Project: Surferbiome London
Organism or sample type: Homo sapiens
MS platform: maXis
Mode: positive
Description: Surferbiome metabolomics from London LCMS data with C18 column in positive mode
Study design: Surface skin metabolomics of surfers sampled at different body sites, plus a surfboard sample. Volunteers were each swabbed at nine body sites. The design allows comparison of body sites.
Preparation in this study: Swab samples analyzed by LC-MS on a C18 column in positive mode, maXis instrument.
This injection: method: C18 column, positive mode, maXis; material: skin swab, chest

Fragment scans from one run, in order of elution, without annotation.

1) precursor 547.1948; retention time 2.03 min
83.055|3.2 163.035|3.9 165.144|2.9 187.097|3.6 188.129|2.9 227.094|3.7 231.059|4.3 233.077|15.6 249.061|2.8 258.114|2.8 283.154|3.2 291.082|3.0 305.059|3.6 307.115|2.9 311.148|3.0 316.126|3.3 318.111|3.6 322.862|3.0 335.270|5.0 337.105|100.0 338.108|15.7 339.111|4.8 365.128|2.9 423.125|2.9 466.006|2.9 528.166|3.3 529.238|2.7 545.242|3.0

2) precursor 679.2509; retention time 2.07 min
137.061|3.9 145.045|3.5 185.078|4.1 201.128|3.1 217.041|3.1 241.153|3.5 242.084|3.8 263.136|3.6 279.081|3.4 286.108|3.2 319.119|5.9 334.335|3.3 335.106|3.7 336.370|3.5 337.104|79.6 338.105|13.6 361.039|3.4 365.135|100.0 365.185|4.3 365.255|3.5 366.137|28.6 367.140|5.6 393.219|3.5 407.221|3.1 467.199|4.0 476.193|3.3 521.121|3.2 677.198|4.2

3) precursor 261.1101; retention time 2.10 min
89.023|17.8 100.037|19.0 101.062|22.1 109.072|15.7 121.064|15.7 125.091|17.8 135.088|17.5 155.027|21.1 184.105|15.4 203.030|16.0 205.086|16.3 207.099|15.7 207.141|26.3 209.147|22.4 214.119|18.1 215.083|16.9 225.142|18.1 226.151|16.3 227.125|30.2 235.044|16.6 237.120|16.3 243.009|20.8 243.087|17.2 243.158|16.3 244.117|17.5 245.092|17.5 245.136|16.9 261.111|100.0

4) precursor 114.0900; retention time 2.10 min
97.024|11.3 97.064|13.2 104.047|7.3 114.091|100.0

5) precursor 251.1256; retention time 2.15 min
91.935|9.5 99.079|7.7 105.033|8.8 107.090|8.2 123.076|6.7 133.063|9.4 149.059|7.1 149.134|6.8 151.109|7.0 161.097|9.1 169.049|8.0 173.058|8.3 179.067|7.1 182.005|11.1 182.080|7.4 191.110|7.3 193.116|10.3 194.081|7.6 197.121|9.9 200.095|7.0 203.104|7.4 209.048|7.9 215.136|7.6 217.104|7.4 219.991|11.1 227.100|6.5 233.046|10.2 251.127|100.0

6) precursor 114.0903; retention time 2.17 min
95.050|13.4 96.080|13.6 97.063|2.9 114.091|100.0

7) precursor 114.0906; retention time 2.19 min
95.083|22.1 97.061|12.8 97.077|3.8 114.089|100.0

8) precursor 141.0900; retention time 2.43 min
82.026|11.7 88.939|15.8 95.050|27.3 95.086|26.4 96.092|6.2 97.065|11.7 98.952|10.1 106.925|13.0 118.043|16.8 123.078|20.4 124.082|12.0 125.093|12.2 141.090|100.0

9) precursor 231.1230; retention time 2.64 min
83.095|17.0 97.065|14.3 101.061|13.1 107.088|16.3 111.079|15.8 137.103|14.3 139.117|13.8 140.059|15.8 151.113|13.6 153.058|16.0 155.066|14.1 157.086|41.0 167.110|38.4 168.138|14.1 170.118|13.8 175.097|26.2 177.090|26.0 181.056|15.8 184.172|32.0 185.115|27.2 185.196|18.0 195.101|43.2 205.109|14.6 213.111|38.4 214.114|19.4 214.143|17.5 215.025|17.5 231.124|100.0

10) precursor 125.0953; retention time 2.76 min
83.082|18.6 91.051|15.8 97.099|50.1 107.083|44.2 108.045|14.5 109.099|13.9 125.096|100.0

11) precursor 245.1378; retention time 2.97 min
81.071|33.8 97.100|23.7 99.045|27.2 101.057|24.6 119.869|31.2 124.077|28.1 125.097|24.6 126.094|25.9 128.041|22.8 132.096|27.6 163.068|25.9 166.098|26.3 171.102|34.2 173.113|26.3 181.122|43.4 183.096|46.5 187.114|25.4 189.110|39.0 191.148|25.0 203.067|47.4 208.133|45.6 209.117|27.6 226.109|25.9 227.128|51.3 227.163|27.2 228.131|23.2 235.088|40.8 245.135|100.0

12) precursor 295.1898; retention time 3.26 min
95.084|73.5 97.030|48.3 99.042|83.4 99.082|90.7 105.071|43.7 107.047|45.0 111.031|43.7 123.045|44.4 125.096|52.3 133.064|78.8 133.097|45.7 135.082|63.6 181.080|45.7 199.171|45.7 202.130|48.3 207.138|41.1 211.132|94.7 213.111|43.7 223.070|42.4 226.073|46.4 264.111|45.7 277.115|52.3 278.112|44.4 279.138|88.7 279.193|47.7 280.151|41.1 291.177|47.7 295.186|100.0

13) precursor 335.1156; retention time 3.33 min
105.032|12.9 114.133|3.5 125.056|3.5 125.097|3.8 139.073|3.6 149.060|23.4 150.063|10.8 150.084|3.2 151.094|3.3 160.988|10.7 163.024|5.4 163.109|3.8 179.006|3.4 193.086|3.2 197.011|6.1 207.053|7.3 213.123|3.4 225.062|4.7 230.070|100.0 231.073|5.3 255.156|3.2 262.215|3.7 267.054|6.1 285.065|7.8 299.183|8.0 299.210|3.3 311.222|3.7 333.172|6.1

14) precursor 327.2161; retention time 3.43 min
81.071|71.8 95.087|65.2 107.084|49.2 118.084|50.3 123.081|65.7 125.095|86.2 133.098|40.3 139.075|41.4 143.107|100.0 145.100|93.9 148.060|40.9 151.108|54.2 157.123|40.9 165.093|63.0 183.101|45.3 183.133|74.6 187.110|80.7 205.122|65.7 212.134|44.8 225.110|50.3 231.088|46.4 291.155|52.5 293.140|45.3 309.171|79.5 309.207|50.3 311.179|48.1 325.156|65.7 327.218|58.5

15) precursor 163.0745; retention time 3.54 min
82.979|22.7 105.032|76.1 105.053|15.5 106.035|23.9 121.097|23.9 127.944|23.1 130.071|17.5 131.046|23.5 137.068|33.1 143.991|14.7 147.176|27.9 163.077|100.0

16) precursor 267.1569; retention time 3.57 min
86.066|12.5 99.081|14.2 107.082|13.3 111.076|14.6 129.057|14.2 168.105|16.3 173.095|13.5 174.095|12.0 187.130|13.3 189.129|11.8 191.105|13.7 195.096|14.0 202.965|14.0 209.110|14.6 214.145|12.3 217.014|11.4 218.093|13.5 222.154|15.6 233.116|11.8 236.093|12.0 245.127|12.7 248.173|19.0 249.146|19.4 249.193|11.4 251.129|19.2 254.087|20.3 263.111|12.0 267.155|100.0

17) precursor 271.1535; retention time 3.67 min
85.102|60.3 97.063|52.2 105.035|47.1 109.066|48.5 113.092|48.5 137.134|37.5 149.061|47.8 161.135|36.8 169.088|39.0 169.125|52.2 171.072|55.1 171.147|47.1 175.112|44.1 181.083|44.1 193.114|36.8 194.054|50.7 199.129|39.7 202.091|38.2 220.177|47.1 230.057|50.7 231.044|41.2 236.243|46.3 237.139|54.4 251.158|41.9 253.103|40.4 254.154|48.5 254.177|36.8 271.150|100.0

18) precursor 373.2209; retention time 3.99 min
99.042|36.1 125.089|35.1 139.110|39.8 149.060|79.1 153.091|45.6 155.111|39.8 157.095|37.2 171.103|92.1 183.097|36.6 188.164|62.8 189.112|38.2 207.138|37.7 224.126|39.8 245.140|37.2 261.179|50.8 274.721|35.1 275.159|39.8 307.091|49.2 329.190|37.2 335.222|36.1 337.202|45.6 338.188|35.6 355.167|52.9 355.242|51.3 356.086|35.6 356.285|40.8 371.163|53.4 373.223|100.0

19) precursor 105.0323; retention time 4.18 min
81.012|14.1 95.047|9.6 96.053|6.4 103.054|8.7 105.033|100.0

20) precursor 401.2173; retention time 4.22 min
90.052|13.5 95.083|18.3 97.063|14.4 97.101|23.7 135.081|13.8 145.100|23.5 147.077|13.5 149.061|25.7 151.062|15.8 155.108|14.9 179.005|17.8 189.109|46.5 189.148|15.6 215.135|14.7 227.129|30.7 235.168|15.1 275.201|17.4 325.202|13.8 335.190|15.3 365.233|19.2 367.208|27.1 383.211|25.7 384.206|13.8 387.242|21.9 394.205|16.7 399.198|22.6 399.313|18.1 401.219|100.0

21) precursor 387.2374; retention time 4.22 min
95.083|23.4 97.099|23.8 108.088|25.3 110.106|14.5 111.080|22.5 125.095|23.8 139.108|15.4 145.100|15.4 151.114|14.7 153.090|28.4 155.108|15.2 167.037|15.6 167.104|16.4 189.115|14.5 195.137|14.5 199.146|14.5 213.146|15.4 217.142|24.8 227.130|16.8 245.136|22.5 269.109|15.2 333.198|14.7 333.300|15.8 335.187|16.2 351.214|26.1 352.221|21.5 372.176|15.8 387.239|100.0

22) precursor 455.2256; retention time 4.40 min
99.041|4.0 154.060|3.7 158.103|3.8 159.035|4.2 164.075|5.8 171.097|5.8 175.120|4.1 177.114|4.0 185.134|3.8 203.128|4.1 211.093|11.7 225.111|4.1 239.124|3.7 243.152|4.8 255.080|3.7 259.870|4.0 267.122|12.9 268.122|6.6 279.179|4.1 295.149|3.8 333.122|5.6 436.216|3.8 453.207|10.1 453.215|4.9 453.237|4.8 453.249|5.5 453.278|6.7 455.227|100.0

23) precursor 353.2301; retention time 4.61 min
95.048|19.1 125.060|18.1 125.093|23.0 135.109|22.7 141.091|22.7 149.059|19.7 159.064|21.4 159.100|18.1 161.133|21.1 165.090|20.7 175.151|18.4 179.107|21.7 232.106|18.1 233.115|18.1 236.114|25.0 237.080|19.1 237.160|21.4 254.182|29.3 260.133|19.1 291.156|21.4 300.176|22.0 305.182|26.0 318.115|21.4 319.204|20.1 337.216|19.1 351.218|45.4 351.729|19.7 353.231|100.0

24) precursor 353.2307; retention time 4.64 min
75.096|18.8 118.080|17.7 119.086|15.8 123.118|16.6 125.058|17.1 125.102|17.1 135.102|19.6 145.098|29.9 149.063|29.9 151.110|19.0 161.092|15.8 179.106|17.7 201.156|20.1 202.113|18.8 210.196|17.4 217.155|17.9 221.112|17.4 237.142|16.6 245.236|16.3 267.049|16.8 291.194|16.0 292.172|19.3 297.146|16.0 311.793|18.8 331.191|19.3 332.089|17.7 351.217|53.0 353.229|100.0

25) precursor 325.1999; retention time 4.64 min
93.067|51.8 102.057|58.1 107.053|52.7 111.084|67.9 115.073|60.7 121.064|50.9 127.111|70.6 131.084|50.9 135.079|52.7 155.072|58.1 163.142|55.4 195.104|74.1 203.087|52.7 209.114|100.0 224.111|66.1 231.177|53.6 234.194|54.4 237.221|62.5 248.782|69.6 287.111|65.2 289.177|66.9 291.193|75.9 303.090|54.4 305.169|62.5 305.267|66.9 307.191|88.4 309.209|70.6 323.191|93.8

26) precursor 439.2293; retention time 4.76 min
111.047|19.5 119.084|15.4 122.099|15.9 145.102|22.9 159.082|14.9 159.117|17.1 161.129|14.9 163.082|20.5 181.003|17.8 184.070|17.6 197.123|15.4 220.162|14.7 222.154|15.7 249.117|14.9 256.182|14.7 268.194|16.6 277.146|15.7 290.103|20.2 291.201|15.4 315.161|16.4 395.334|17.6 401.656|15.7 408.296|14.9 421.225|18.3 423.246|16.6 437.212|20.5 437.258|31.3 439.231|100.0

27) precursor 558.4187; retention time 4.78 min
99.044|46.3 117.090|83.8 123.080|40.4 159.117|38.3 165.128|32.6 175.133|29.8 189.109|58.9 213.109|77.5 217.106|41.1 227.128|81.1 233.175|36.1 264.169|30.9 291.209|46.0 317.203|29.5 337.111|34.7 347.179|37.2 353.219|35.4 383.204|51.2 387.200|57.5 399.146|33.3 506.367|35.8 507.253|31.6 525.266|30.9 541.395|49.1 542.395|37.5 543.280|55.4 556.322|46.0 558.422|100.0

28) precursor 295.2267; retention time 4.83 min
97.104|32.4 99.081|32.4 107.084|44.7 109.102|60.6 119.080|34.0 123.080|61.2 123.117|36.7 124.082|30.3 151.112|30.9 175.092|31.4 179.141|30.3 189.139|31.4 189.161|40.4 193.155|30.3 215.188|31.9 224.117|39.4 238.184|36.7 243.217|30.9 245.112|31.4 249.176|40.4 251.161|33.5 277.182|31.4 277.216|100.0 279.200|33.5 279.231|98.9 285.201|39.9 293.175|31.4 295.223|55.3

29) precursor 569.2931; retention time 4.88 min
95.087|8.2 99.045|6.2 107.085|6.2 125.096|9.3 168.107|6.1 181.127|6.2 194.150|6.0 195.121|6.1 205.121|7.0 205.156|9.7 227.129|10.9 241.157|6.8 251.151|9.9 269.134|16.9 287.168|6.2 322.207|6.6 323.185|6.8 325.156|7.8 381.183|13.8 409.190|9.9 409.209|6.5 410.195|8.3 530.309|7.6 553.372|6.6 566.376|12.3 567.317|12.5 567.379|7.2 569.294|100.0

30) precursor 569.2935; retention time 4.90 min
125.095|39.3 135.082|15.6 155.071|16.8 162.133|16.4 165.087|18.1 171.114|20.7 195.099|23.8 207.143|20.3 211.139|15.8 227.127|24.0 230.905|16.8 251.126|19.4 252.126|16.6 279.193|21.2 351.166|19.0 365.135|19.4 372.225|16.2 395.149|18.1 409.220|17.5 437.193|16.2 517.311|18.8 531.323|16.2 535.356|22.5 551.327|18.8 566.368|33.5 567.309|22.0 567.388|17.9 569.296|100.0
